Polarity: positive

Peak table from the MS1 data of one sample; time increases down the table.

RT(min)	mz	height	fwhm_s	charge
4.62	111.986	1.9e1	4	-
4.62	163.135	1.6e1	4	-
4.62	169.981	1.1e1	6	-
4.63	370.248	3.0e1	3	-
4.63	158.007	2.8e1	31	-
4.65	137.063	1.8e1	4	-
4.65	566.272	1.0e1	4	-
4.67	788.201	4.1e1	4	-
4.67	789.217	1.9e1	2	-
4.67	145.934	1.0e1	2	-
4.68	596.179	1.6e1	4	-
4.68	141.959	3.3e1	4	-
4.70	110.019	1.7e1	13	-
4.70	112.958	1.1e1	8	-
4.71	114.969	1.2e1	4	-
4.72	158.010	2.5e1	6	-
4.73	186.962	3.7e1	5	-
4.73	578.156	1.5e1	3	-
4.73	625.175	1.5e1	3	-
4.73	437.990	1.0e1	5	-
4.74	595.165	4.3e1	9	-
4.74	171.996	1.3e1	7	-
4.75	169.984	1.2e1	9	-
4.77	186.959	3.1e1	4	-
4.79	112.018	1.9e1	14	-
4.79	114.976	1.2e1	5	-
4.79	128.956	4.7e1	8	-
4.79	154.996	1.4e1	5	-
4.79	130.011	1.2e1	12	-
4.80	578.164	1.6e1	4	-
4.82	595.177	4.2e1	6	-
4.82	169.982	1.2e1	2	-
4.82	112.959	1.1e1	4	-
4.83	141.963	3.7e1	14	-
4.83	172.001	1.0e1	5	-
4.84	678.093	3.1e1	3	-
4.84	758.360	2.2e1	3	-
4.84	165.060	2.0e1	4	-
4.85	428.076	2.6e1	3	-
4.85	679.109	1.8e1	4	-
4.85	857.150	1.7e1	3	-
4.85	855.142	4.3e1	4	-
4.85	763.187	2.4e1	4	-
4.85	1294.386	1.2e1	3	-
4.86	794.149	4.4e1	5	-
4.86	793.204	3.5e1	5	-
4.86	805.213	3.3e1	4	-
4.86	798.167	3.2e1	3	-
4.86	812.674	2.1e1	3	-
4.86	1624.348	1.9e1	3	-
4.86	809.162	1.8e1	5	-
4.86	839.157	1.3e1	4	-
4.86	1256.240	1.1e1	3	-
4.87	495.145	3.7e1	2	-
4.87	795.134	3.4e1	5	-
4.87	1595.378	2.8e1	4	-
4.87	624.277	1.9e1	9	-
4.88	827.129	3.1e1	4	-
4.88	1594.334	3.0e1	3	-
4.88	826.135	2.7e1	3	-
4.88	770.723	1.9e1	5	-
4.88	414.562	1.0e1	4	-
4.89	414.068	1.6e1	5	-
4.89	114.972	9.1e0	4	-
4.91	156.972	9.1e0	5	-
4.92	169.985	1.3e1	4	-
4.92	102.012	1.1e1	10	-
4.93	145.934	1.4e1	4	-
4.94	207.073	2.5e1	4	-
4.94	596.291	2.1e1	4	-
4.94	159.971	1.2e1	10	-
4.96	112.962	1.3e1	7	-
4.96	595.168	4.6e1	16	-
4.96	110.021	1.4e1	13	-
4.96	495.139	1.3e1	3	-
4.96	102.016	1.2e1	6	-
4.97	111.983	2.7e1	7	-
4.97	355.116	1.5e1	5	-
4.98	182.193	4.2e1	5	-
4.99	186.959	3.7e1	5	-
5.00	114.972	1.0e1	4	-
5.01	141.961	3.0e1	8	-
5.01	112.959	1.7e1	5	-
5.04	493.140	1.6e1	3	-
5.04	569.814	1.6e1	3	-
5.04	596.275	1.3e1	5	-
5.05	655.197	4.6e1	3	-
5.06	594.277	4.6e1	7	-
5.06	102.015	1.6e1	3	-
5.06	341.138	1.5e1	3	-
5.06	154.994	1.3e1	4	-
5.07	171.996	1.1e1	5	-
5.08	111.987	1.6e1	3	-
5.08	115.967	1.5e1	14	-
5.10	128.954	4.7e1	23	-
5.11	158.007	2.5e1	37	-
5.12	317.032	3.9e1	3	-
5.12	111.983	2.2e1	5	-
5.14	787.204	3.1e1	4	-
5.14	133.105	1.0e1	2	-
5.16	158.004	2.4e1	8	-
5.16	114.972	1.4e1	8	-
5.16	126.964	8.7e0	4	-
5.17	639.200	4.3e1	2	-
5.17	159.968	1.5e1	5	-
5.17	171.999	1.3e1	9	-
5.18	110.017	2.1e1	4	-
5.18	112.966	1.4e1	4	-
5.18	130.010	1.2e1	6	-
5.18	111.020	4.7e1	57	-
5.18	141.962	3.5e1	33	-
5.19	607.158	1.0e1	5	-
5.19	131.967	9.1e0	5	-
5.20	145.933	1.6e1	2	-
5.21	154.993	1.6e1	7	-
5.21	169.983	1.2e1	6	-
5.21	171.995	1.1e1	3	-
5.22	112.019	2.3e1	6	-
5.23	801.249	1.5e1	3	-
5.23	156.974	1.3e1	3	-
5.23	100.512	1.2e1	9	-
5.24	110.020	2.0e1	9	-
5.26	860.195	4.8e1	4	1
5.27	149.032	1.5e1	5	-
5.28	169.978	1.1e1	3	-
5.29	633.078	2.6e1	4	-
5.29	593.065	2.1e1	4	-
5.30	592.053	4.7e1	4	-
5.30	757.197	3.8e1	4	-
5.30	354.093	3.3e1	3	-
5.30	1530.297	2.8e1	4	-
5.31	158.004	2.5e1	10	-
5.31	332.096	1.3e1	3	-
5.31	130.015	9.6e0	3	-
5.31	509.130	9.2e0	5	-
5.34	112.016	2.1e1	4	-
5.35	139.988	9.7e0	7	-
5.37	195.145	2.5e1	3	-
5.37	115.973	1.2e1	7	-
5.38	521.241	1.0e1	2	-
5.39	111.022	4.8e1	8	-
5.40	186.961	4.2e1	14	-
5.40	171.998	1.4e1	13	-
5.40	143.039	1.0e1	5	-
5.42	130.015	1.2e1	4	-
5.43	112.958	1.2e1	4	-
5.44	241.893	1.1e1	5	-
5.45	158.009	2.3e1	7	-
5.45	143.044	1.1e1	4	-
5.46	111.986	2.1e1	8	-
5.46	184.980	1.5e1	4	-
5.48	130.009	1.7e1	7	-
5.48	741.217	1.3e1	4	-
5.49	143.965	1.0e1	3	-
5.50	155.000	9.8e0	4	-
5.52	112.961	1.0e1	4	-
5.53	158.006	2.6e1	7	-
5.53	714.210	1.7e1	3	-
5.53	491.127	1.4e1	4	-
5.56	102.015	1.0e1	6	-
5.57	666.216	2.0e1	3	-
5.57	169.980	1.5e1	7	-
5.58	433.243	3.3e1	3	-
5.58	595.298	2.9e1	3	-
5.59	143.040	9.1e0	5	-
5.61	497.203	1.7e1	4	-
5.61	110.022	1.5e1	4	-
5.61	139.989	1.1e1	5	-
5.64	719.222	4.9e1	2	-
5.64	111.983	1.8e1	7	-
5.65	186.959	4.3e1	13	-
5.65	599.305	2.0e1	3	-
5.65	171.992	1.6e1	7	-
5.66	145.929	1.2e1	7	-
5.67	236.952	9.1e0	6	-
5.70	117.933	9.1e0	7	-
5.71	659.165	3.0e1	3	-
5.72	186.961	4.4e1	25	-
5.72	143.961	1.1e1	4	-
5.72	111.520	1.0e1	5	-
5.74	114.972	1.3e1	14	-
5.74	159.971	1.3e1	9	-
5.75	115.966	1.8e1	9	-
5.78	331.080	1.8e1	4	-
5.81	112.018	2.5e1	28	-
5.81	159.963	1.3e1	4	-
5.82	100.508	1.3e1	8	-
5.83	186.964	4.3e1	5	-
5.83	141.964	3.7e1	12	-
5.83	114.969	1.3e1	3	-
5.83	102.019	1.4e1	6	-
5.84	111.988	2.2e1	13	-
5.87	145.934	1.2e1	8	-
5.89	154.991	2.1e1	8	-
5.89	102.014	1.1e1	9	-
5.89	233.997	1.0e1	3	-
5.89	171.155	9.1e0	6	-
5.90	139.041	3.3e1	3	-
5.90	237.958	2.7e1	3	-
5.90	143.963	1.1e1	7	-
